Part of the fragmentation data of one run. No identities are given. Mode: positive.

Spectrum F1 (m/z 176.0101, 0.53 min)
strong (>30%): 95.0087 104.0134 86.0040 116.0070 76.9982
medium (5-30%): 85.9888 125.0122 137.0037 146.0022 107.0004 87.9966 86.9940 115.9907 94.0178 107.9908 86.9073
weak (<5%): 102.9509

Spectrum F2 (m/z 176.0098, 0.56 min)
strong (>30%): 95.0097 104.0147 116.0048 86.0022
medium (5-30%): 79.0208 86.9894 87.1046 144.8525 118.9962 76.9984 146.0102 107.9877
weak (<5%): 95.1012 79.9215 138.9708 95.1342

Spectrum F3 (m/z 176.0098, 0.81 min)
strong (>30%): 95.0085 116.0055
medium (5-30%): 104.0147 86.0033 107.0028 146.0070 87.9994 86.9942 126.0085 86.9800 77.9867 97.0058

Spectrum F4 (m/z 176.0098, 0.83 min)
strong (>30%): 95.0094 104.0142 86.0029
medium (5-30%): 86.9936 95.9932 116.0062 125.0113 116.9940 146.0086 100.9803
weak (<5%): 137.0080 155.0016 87.9299 116.1080

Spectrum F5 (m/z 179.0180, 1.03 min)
strong (>30%): 101.0045
medium (5-30%): 159.0056 140.0110 158.0129 100.9701 110.0073 119.0117 173.0234 160.9892 140.9981 138.9987
weak (<5%): 142.9790

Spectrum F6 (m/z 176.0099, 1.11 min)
strong (>30%): 95.0081 104.0150 86.0031
medium (5-30%): 116.0073 87.0001 106.9981 87.9978 116.9692 108.9999 78.0142 78.9855 146.0084

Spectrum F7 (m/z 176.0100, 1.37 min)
strong (>30%): 95.0086 104.0145
medium (5-30%): 116.0068 86.0029 123.9714 118.9475 125.0089 87.9986 86.9901 134.9775 79.0226
weak (<5%): 137.0040

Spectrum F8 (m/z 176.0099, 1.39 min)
strong (>30%): 95.0080 86.0017 104.0129 116.0070
medium (5-30%): 118.9503 107.9973 125.0116 158.9766 80.1091

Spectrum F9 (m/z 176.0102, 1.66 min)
strong (>30%): 95.0088 116.0063 104.0142
medium (5-30%): 125.0107 85.9985 107.0087 108.9924 86.9907 95.0545 96.9963 146.0045 85.9163
weak (<5%): 156.9852

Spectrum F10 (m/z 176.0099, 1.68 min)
strong (>30%): 95.0099
medium (5-30%): 104.0127 125.0129 116.0049 86.0035 95.9998 97.0039 86.0726 112.9032
weak (<5%): 109.9853 97.9958 86.9942 107.0030 94.9841 95.0855 118.9471 76.9962 146.0075 158.8251

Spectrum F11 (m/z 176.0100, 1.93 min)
strong (>30%): 95.0092 116.0067 104.0145
medium (5-30%): 86.9929 95.9976 146.0071 109.9867 125.0116 86.0029 102.9593
weak (<5%): 138.0031

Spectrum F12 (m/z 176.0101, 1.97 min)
strong (>30%): 95.0093 86.0028 118.9504
medium (5-30%): 146.0072 94.9849 104.0117 107.9889 125.0106

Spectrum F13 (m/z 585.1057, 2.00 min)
strong (>30%): 287.0557 361.0226
medium (5-30%): 505.0690 288.0585 237.0278 146.9958 403.0379 449.1054 98.9732 362.0324 487.0551 379.0327 137.0240 565.0764 97.0264
weak (<5%): 477.0935 325.0027 232.0355 333.0360 250.0335 158.0162 277.0166 334.0302 137.1187 230.9219 343.9995 348.0440 343.0122

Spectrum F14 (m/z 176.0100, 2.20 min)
strong (>30%): 95.0085 104.0151 86.0020 116.0056
medium (5-30%): 96.0003 125.0121 146.0060 76.9964
weak (<5%): 77.9857 126.0098 156.9894 79.0193

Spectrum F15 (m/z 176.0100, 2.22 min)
strong (>30%): 95.0087 104.0146
medium (5-30%): 86.0033 125.0122 95.9947 146.0084 116.0090 97.9940 86.9930 85.9691 77.9884 94.9783
weak (<5%): 117.0062 87.9266 107.0018 72.9424 134.9792

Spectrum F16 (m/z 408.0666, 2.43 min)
strong (>30%): 231.0670 295.0582 162.0259 79.0207 305.0327 269.0071
medium (5-30%): 348.0622 288.0215 285.0463 341.0304 171.0123 359.0458 365.0316 270.0287 220.0139 388.0073 349.0704 277.0421 290.0116 213.0634 253.0531 291.0528 360.0322 148.0266 209.0429 388.0424 287.0137 369.0287

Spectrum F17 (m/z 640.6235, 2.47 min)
strong (>30%): 231.0667 571.1130 571.6128 415.0790
medium (5-30%): 305.0347 250.0397 562.1049 562.6093 232.0683 387.0382 406.0721 287.0243 572.1141 580.6215 416.0847 563.1113 259.0455 233.0706 153.0206 343.0538 295.0621 572.6149 361.0576
weak (<5%): 325.0404 495.1128 359.0439 306.0422 362.0593

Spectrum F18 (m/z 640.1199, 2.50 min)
strong (>30%): 231.0664 562.1033 305.0336
medium (5-30%): 562.6085 250.0416 415.0755 571.1111 232.0697 571.6162 563.1035 287.0274 406.0739 153.0187 572.1140 361.0580 387.0431 295.0579 416.0865 306.0386
weak (<5%): 191.0362 369.0292 325.0484 600.1061 199.0791 580.6157 259.0308 339.0824 147.0480

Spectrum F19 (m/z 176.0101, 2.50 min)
strong (>30%): 95.0099 104.0157 146.0041
medium (5-30%): 95.9986 116.0054 125.0102 77.0004 99.0071 105.0115 86.0052 137.1761 137.0020 116.1371 88.9906
weak (<5%): 86.9915

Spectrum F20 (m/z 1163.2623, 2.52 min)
strong (>30%): 231.0660
medium (5-30%): 543.1326 355.0464 232.0706 199.0754 544.1350 449.0891 153.0193
weak (<5%): 356.0530 323.0540

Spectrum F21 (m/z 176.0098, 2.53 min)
strong (>30%): 95.0074 116.0064 104.0145
medium (5-30%): 95.9976 87.9957 86.0030 146.0091 125.0118 76.9948 118.9439 155.0154 116.1320

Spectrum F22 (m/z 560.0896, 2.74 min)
strong (>30%): 271.0610 363.0405
medium (5-30%): 272.0654 345.0263 243.0673 364.0383 269.0443 153.0156 327.0165 241.0455
weak (<5%): 227.0601 215.0697 308.9953 149.0133 367.0398 297.0420 424.0817 423.0720 346.0302 298.0443 177.0195 118.0467 231.0590 319.0547 111.0114 365.0254 71.0386 309.8228

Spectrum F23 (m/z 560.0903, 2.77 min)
strong (>30%): 271.0620 363.0403
medium (5-30%): 345.0277 327.0195 272.0657 364.0419 153.0185 231.0653 243.0685 241.0495 215.0741 297.0453 362.8452 367.0283 269.0428 147.0424
weak (<5%): 424.0673 309.0140 346.0270 365.0373 232.0736 187.0477 225.0525 525.1888 401.0835 450.8130 423.0757 355.0407

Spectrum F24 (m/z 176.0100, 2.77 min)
strong (>30%): 95.0092 104.0162
medium (5-30%): 116.0050 125.0101 146.0052 117.0000 82.9781 97.9933 85.9732 97.0060 96.0443 137.0019 83.1196 86.0029
weak (<5%): 86.9922 96.0110 128.1568 109.9869

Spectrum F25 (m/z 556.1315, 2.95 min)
strong (>30%): 288.0563 297.0615
medium (5-30%): 181.0318 422.0964 269.0802 289.0617 270.0884
weak (<5%): 283.0392 267.0634 239.0618 329.0414 195.0541 275.0505 270.0551 282.9560 288.2832 423.0860 424.1103 268.0754 280.0355 290.0457 290.9748

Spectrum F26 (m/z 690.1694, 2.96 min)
strong (>30%): 288.0558 422.0933 297.0611
medium (5-30%): 181.0337 289.0594
weak (<5%): 423.0978 298.0607 288.2684

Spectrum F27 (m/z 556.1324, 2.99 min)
strong (>30%): 288.0562 297.0632
medium (5-30%): 181.0347 289.0589 269.0826 422.0866 190.0438 283.0250 182.0364
weak (<5%): 343.0502 268.0659 291.0648 172.0307 288.7720 181.0069 270.0875 190.0189 301.0367 253.0477 298.0526 288.2807 271.0821 311.0409 329.0335 275.0427 268.0015

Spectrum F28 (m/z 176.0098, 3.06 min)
strong (>30%): 95.0091 104.0142 116.0048 86.0031 125.0125
medium (5-30%): 76.9986 97.9951 86.9947 96.0028 146.0108 109.9899 137.0098 100.9838
weak (<5%): 134.9797 94.9798 117.9962

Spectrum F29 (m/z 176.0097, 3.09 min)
strong (>30%): 95.0098 104.0152 86.0019
medium (5-30%): 116.0062 96.0048 116.9977 86.9955 76.9993 125.0102 107.1308
weak (<5%): 107.0007 95.0310 147.0093 109.9866 92.1079 116.1496 86.9611 95.9819 102.9411 107.9891 86.1162 155.9399 95.0714

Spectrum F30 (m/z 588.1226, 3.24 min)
strong (>30%): 285.0744 377.0528
medium (5-30%): 286.0818 359.0359 378.0524 377.0163 270.0519
weak (<5%): 341.0319 159.1455 287.0793 118.0455 344.0187 152.0072 286.0443 308.0021 360.0445 321.8108

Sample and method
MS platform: Maxis II HD Bruker q-TOF
Material: 7-hydroxy-3-(4-methoxyphenyl)chromen-4-one
Run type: standard
Study: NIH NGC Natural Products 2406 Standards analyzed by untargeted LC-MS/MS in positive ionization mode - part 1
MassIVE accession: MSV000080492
